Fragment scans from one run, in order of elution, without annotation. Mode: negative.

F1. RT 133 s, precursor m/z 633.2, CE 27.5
mz_values = [429.2, 430.2]
intensity_values = [100, 31]

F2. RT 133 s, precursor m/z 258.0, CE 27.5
mz_values = [178.0, 179.0, 194.1]
intensity_values = [100, 11, 5]

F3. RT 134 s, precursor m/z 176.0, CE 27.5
mz_values = [132.0, 148.0, 148.9, 157.0, 175.9]
intensity_values = [1, 5, 1, 1, 100]

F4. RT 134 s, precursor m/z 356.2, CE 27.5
mz_values = [194.2]
intensity_values = [100]

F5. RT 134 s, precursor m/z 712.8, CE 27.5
mz_values = [354.2, 355.6, 356.2, 695.3, 696.1, 703.9]
intensity_values = [6, 27, 100, 4, 4, 6]

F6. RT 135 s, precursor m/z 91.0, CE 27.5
mz_values = [59.0, 70.8, 88.9, 90.9]
intensity_values = [6, 9, 4, 100]

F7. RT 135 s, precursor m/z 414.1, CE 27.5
mz_values = [190.1, 396.3, 397.1, 398.1]
intensity_values = [5, 26, 100, 5]

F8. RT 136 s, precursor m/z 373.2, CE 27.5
mz_values = [149.0, 206.1, 223.0, 355.2, 356.1]
intensity_values = [100, 4, 57, 12, 26]

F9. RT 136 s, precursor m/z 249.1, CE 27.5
mz_values = [113.0, 131.0, 174.0, 205.1]
intensity_values = [4, 100, 9, 3]

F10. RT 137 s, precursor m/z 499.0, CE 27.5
mz_values = [249.1]
intensity_values = [100]

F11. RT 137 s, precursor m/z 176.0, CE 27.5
mz_values = [148.0, 176.1]
intensity_values = [2, 100]

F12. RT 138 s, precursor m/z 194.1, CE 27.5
mz_values = [122.2, 123.0, 134.9, 194.1]
intensity_values = [6, 82, 18, 100]

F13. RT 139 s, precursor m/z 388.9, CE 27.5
mz_values = [194.0]
intensity_values = [100]

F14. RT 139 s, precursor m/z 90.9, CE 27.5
mz_values = [59.0, 71.0, 75.0, 88.9, 90.9]
intensity_values = [8, 10, 1, 4, 100]

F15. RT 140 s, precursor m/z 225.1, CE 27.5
mz_values = [81.0, 82.9, 125.1, 130.0, 143.0, 153.1, 181.0, 192.1, 206.1, 207.1, 208.3]
intensity_values = [16, 100, 6, 5, 33, 3, 8, 3, 5, 74, 5]

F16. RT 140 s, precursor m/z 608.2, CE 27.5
mz_values = [241.0, 242.1, 249.0, 533.3, 563.3, 564.1, 589.1, 590.2, 591.2]
intensity_values = [100, 5, 3, 4, 7, 5, 5, 11, 7]

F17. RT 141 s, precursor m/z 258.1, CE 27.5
mz_values = [170.1, 178.0, 199.0, 240.1]
intensity_values = [4, 13, 100, 9]

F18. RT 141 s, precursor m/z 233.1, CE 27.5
mz_values = [162.0, 163.0, 174.0, 216.1]
intensity_values = [100, 12, 4, 6]

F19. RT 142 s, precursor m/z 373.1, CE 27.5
mz_values = [148.9, 223.1, 285.1, 311.3, 328.0, 329.1, 355.2, 356.0]
intensity_values = [100, 73, 11, 5, 4, 4, 17, 30]

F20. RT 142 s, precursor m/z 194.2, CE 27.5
mz_values = [122.1, 122.9, 123.9, 135.0, 136.1, 194.0]
intensity_values = [6, 100, 6, 26, 4, 51]

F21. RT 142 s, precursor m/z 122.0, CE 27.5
mz_values = [77.1, 78.0, 121.9]
intensity_values = [1, 11, 100]

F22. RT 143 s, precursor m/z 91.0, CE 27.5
mz_values = [59.0, 70.9, 88.9, 90.9]
intensity_values = [6, 10, 3, 100]

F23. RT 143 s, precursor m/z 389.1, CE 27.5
mz_values = [233.1, 234.2, 245.1, 248.1, 263.1, 264.1, 265.1, 277.0, 289.1, 307.1, 308.3, 309.1, 310.2, 374.1]
intensity_values = [30, 3, 5, 4, 26, 4, 8, 15, 11, 81, 20, 100, 15, 6]

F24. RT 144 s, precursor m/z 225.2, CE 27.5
mz_values = [81.0, 83.0, 83.9, 125.1, 143.0, 207.1, 208.0]
intensity_values = [18, 100, 4, 10, 25, 57, 10]

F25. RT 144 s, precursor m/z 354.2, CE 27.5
mz_values = [192.1]
intensity_values = [100]

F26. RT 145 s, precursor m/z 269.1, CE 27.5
mz_values = [113.1, 131.0, 181.1, 194.1, 207.1, 225.1, 226.2, 241.0, 251.1, 252.2, 255.2]
intensity_values = [4, 39, 5, 12, 8, 36, 3, 5, 100, 5, 9]

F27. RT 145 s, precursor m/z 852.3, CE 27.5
mz_values = [254.1, 272.1, 495.6, 496.9, 498.6, 499.3, 500.3, 579.1, 580.1, 723.3, 740.8, 741.6, 750.0, 820.2, 821.1, 822.1, 829.0, 830.1, 833.2, 834.1, 835.2, 842.3]
intensity_values = [4, 26, 4, 4, 14, 92, 14, 21, 4, 6, 10, 9, 8, 54, 19, 6, 23, 7, 40, 20, 7, 100]

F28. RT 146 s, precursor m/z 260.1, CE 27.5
mz_values = [131.0, 132.0]
intensity_values = [100, 4]

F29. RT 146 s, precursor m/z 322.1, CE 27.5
mz_values = [159.9, 161.0]
intensity_values = [100, 7]

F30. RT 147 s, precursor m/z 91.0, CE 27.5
mz_values = [58.9, 70.9, 88.9, 90.9]
intensity_values = [7, 8, 4, 100]

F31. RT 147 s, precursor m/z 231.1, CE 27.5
mz_values = [74.0, 155.9, 187.0, 188.1]
intensity_values = [80, 100, 5, 3]

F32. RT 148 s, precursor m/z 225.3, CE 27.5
mz_values = [81.0, 83.0, 125.0, 143.0, 192.0, 193.0, 207.1]
intensity_values = [6, 37, 4, 10, 100, 23, 26]

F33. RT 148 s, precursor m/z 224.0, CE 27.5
mz_values = [83.1, 192.0, 207.1]
intensity_values = [11, 100, 7]

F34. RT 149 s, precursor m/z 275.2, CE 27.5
mz_values = [109.0, 127.0, 127.9, 147.1, 229.9, 231.1]
intensity_values = [8, 100, 6, 10, 5, 12]

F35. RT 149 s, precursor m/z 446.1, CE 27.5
mz_values = [334.2, 364.1, 366.1, 367.2]
intensity_values = [6, 15, 100, 14]

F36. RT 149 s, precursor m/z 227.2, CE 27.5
mz_values = [74.0, 81.0, 83.0, 83.9, 98.0, 98.9, 114.0, 115.0, 116.0, 122.7, 126.1, 141.4, 142.0, 144.0, 151.1, 183.0, 184.2, 195.0, 207.5, 208.2, 209.2, 227.3]
intensity_values = [89, 5, 35, 31, 100, 5, 5, 7, 57, 5, 11, 7, 24, 10, 6, 19, 7, 5, 9, 30, 10, 10]

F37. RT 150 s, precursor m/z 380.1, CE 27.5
mz_values = [363.1]
intensity_values = [100]

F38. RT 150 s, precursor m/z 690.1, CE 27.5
mz_values = [272.1, 497.1, 499.2, 500.3]
intensity_values = [12, 3, 100, 9]

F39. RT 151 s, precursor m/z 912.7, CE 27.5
mz_values = [792.7, 801.6, 802.5]
intensity_values = [14, 100, 16]

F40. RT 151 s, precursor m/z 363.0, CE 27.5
mz_values = [265.0, 266.1, 319.1, 320.0]
intensity_values = [52, 6, 100, 17]

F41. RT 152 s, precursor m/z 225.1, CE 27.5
mz_values = [80.9, 83.0, 124.9, 143.0, 181.0, 192.1, 207.1, 208.1]
intensity_values = [16, 100, 7, 20, 3, 5, 53, 4]

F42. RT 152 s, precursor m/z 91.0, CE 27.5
mz_values = [58.9, 70.9, 88.9, 90.9]
intensity_values = [6, 11, 4, 100]

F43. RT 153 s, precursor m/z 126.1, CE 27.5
mz_values = [125.0, 126.0]
intensity_values = [20, 100]

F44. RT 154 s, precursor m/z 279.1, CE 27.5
mz_values = [116.3, 165.9, 177.7, 179.1, 203.2, 213.8, 216.3, 230.9, 234.1, 235.0, 237.2, 247.1, 249.2, 250.1, 251.2, 252.1, 252.8, 257.1, 259.9, 260.8, 262.3, 264.0]
intensity_values = [6, 9, 12, 6, 7, 6, 7, 6, 38, 100, 8, 8, 12, 6, 14, 13, 6, 6, 11, 29, 12, 9]

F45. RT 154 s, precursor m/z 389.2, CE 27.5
mz_values = [161.9, 165.0, 179.9, 191.1, 195.0, 196.1, 231.0, 233.0, 248.1, 263.0, 264.0, 265.2, 266.1, 276.9, 302.1, 306.9, 309.1, 310.1, 344.3, 345.1, 370.2, 374.1]
intensity_values = [8, 8, 8, 7, 100, 12, 6, 19, 13, 50, 7, 33, 7, 7, 9, 17, 48, 6, 5, 6, 7, 9]

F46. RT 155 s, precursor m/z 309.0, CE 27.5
mz_values = [265.0]
intensity_values = [100]

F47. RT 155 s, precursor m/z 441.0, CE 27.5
mz_values = [162.0, 173.0, 175.1, 205.9, 223.1, 282.1, 324.2, 326.0, 335.1, 336.2, 361.1, 379.1, 380.1, 397.1, 423.0, 424.0]
intensity_values = [10, 15, 4, 14, 11, 11, 3, 23, 5, 11, 8, 41, 40, 100, 6, 79]

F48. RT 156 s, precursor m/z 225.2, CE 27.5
mz_values = [81.1, 82.9, 83.9, 125.1, 126.0, 143.0, 207.1, 208.1]
intensity_values = [14, 100, 3, 6, 3, 25, 51, 7]

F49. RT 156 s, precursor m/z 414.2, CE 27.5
mz_values = [189.9, 293.1, 294.2, 334.1, 341.1, 342.1, 352.5, 353.2, 354.2, 355.2, 370.2, 379.2, 396.3, 397.1, 398.0]
intensity_values = [15, 3, 4, 4, 44, 8, 3, 27, 6, 6, 4, 4, 30, 100, 12]

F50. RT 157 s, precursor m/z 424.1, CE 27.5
mz_values = [379.0, 405.9, 407.0, 408.1]
intensity_values = [6, 13, 100, 4]

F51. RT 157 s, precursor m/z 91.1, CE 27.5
mz_values = [58.9, 71.0, 88.9, 90.9]
intensity_values = [6, 9, 3, 100]

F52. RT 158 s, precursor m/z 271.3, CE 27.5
mz_values = [113.0, 131.0, 169.2, 183.1, 196.0, 197.0, 209.0, 227.0, 228.1, 243.0, 253.2]
intensity_values = [8, 100, 5, 4, 32, 9, 19, 24, 6, 4, 8]

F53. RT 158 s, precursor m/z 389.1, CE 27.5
mz_values = [195.2, 231.1, 233.2, 245.1, 248.1, 263.1, 264.1, 289.1, 307.1, 308.1, 309.1]
intensity_values = [3, 3, 3, 8, 6, 34, 5, 15, 100, 15, 5]

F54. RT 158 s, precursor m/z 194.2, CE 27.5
mz_values = [80.0, 123.0, 135.0, 151.0, 164.8, 179.9, 186.6, 194.1]
intensity_values = [100, 18, 4, 3, 6, 5, 3, 16]

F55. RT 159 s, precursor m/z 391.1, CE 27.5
mz_values = [195.2, 246.1, 249.1, 263.1, 264.1, 265.2, 271.1, 289.1, 290.1, 307.1, 308.1, 309.2, 310.2]
intensity_values = [3, 5, 5, 15, 34, 4, 12, 5, 14, 30, 100, 16, 6]

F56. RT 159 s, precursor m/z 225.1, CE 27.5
mz_values = [80.9, 82.9, 84.1, 125.0, 143.0, 207.1, 208.1]
intensity_values = [17, 100, 4, 9, 23, 60, 4]

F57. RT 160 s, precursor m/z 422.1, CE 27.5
mz_values = [334.2, 378.1, 405.0, 406.1]
intensity_values = [6, 34, 100, 3]

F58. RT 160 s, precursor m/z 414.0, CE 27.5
mz_values = [282.2, 338.0, 355.1, 396.2, 397.1]
intensity_values = [4, 38, 100, 7, 8]

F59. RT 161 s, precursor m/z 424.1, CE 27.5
mz_values = [379.1, 406.0, 407.1]
intensity_values = [7, 21, 100]

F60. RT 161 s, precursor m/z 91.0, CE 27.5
mz_values = [59.0, 71.0, 89.0, 90.9]
intensity_values = [6, 11, 3, 100]

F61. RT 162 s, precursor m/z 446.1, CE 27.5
mz_values = [364.2, 366.1, 367.1, 401.1, 402.1, 403.0, 427.3, 427.9, 429.1, 430.1]
intensity_values = [3, 23, 8, 18, 23, 10, 3, 11, 100, 17]

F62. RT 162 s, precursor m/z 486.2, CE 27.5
mz_values = [190.0, 192.0, 249.0, 251.1, 261.1, 277.1, 295.0, 338.0, 355.2, 383.1, 384.2, 426.5, 427.1, 428.1, 441.2, 442.1, 444.3, 467.4, 468.1, 469.0, 476.6, 477.5]
intensity_values = [5, 28, 4, 7, 5, 4, 27, 6, 13, 100, 10, 4, 49, 4, 5, 22, 6, 8, 32, 6, 5, 6]

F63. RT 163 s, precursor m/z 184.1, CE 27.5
mz_values = [56.8, 69.1, 88.9, 98.4, 101.0, 108.9, 110.1, 110.9, 112.9, 119.1, 121.1, 123.0, 124.2, 125.1, 139.1, 140.2, 141.2, 150.9, 154.9, 156.9, 165.1, 166.2]
intensity_values = [5, 8, 56, 7, 10, 18, 4, 7, 5, 5, 8, 12, 4, 10, 100, 28, 46, 8, 8, 4, 60, 19]

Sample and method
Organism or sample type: Rattus norvegicus
Instrument: Thermo Q Exactive Orbitrap
Run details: material: brain tissue; method: negative mode, reversed phase C18-PFP; chromatography: Reversed phase; ACE Excel 2 C18-PFP (100 x 2.1mm, 2um)
Title: Cocaine administration and withdrawal
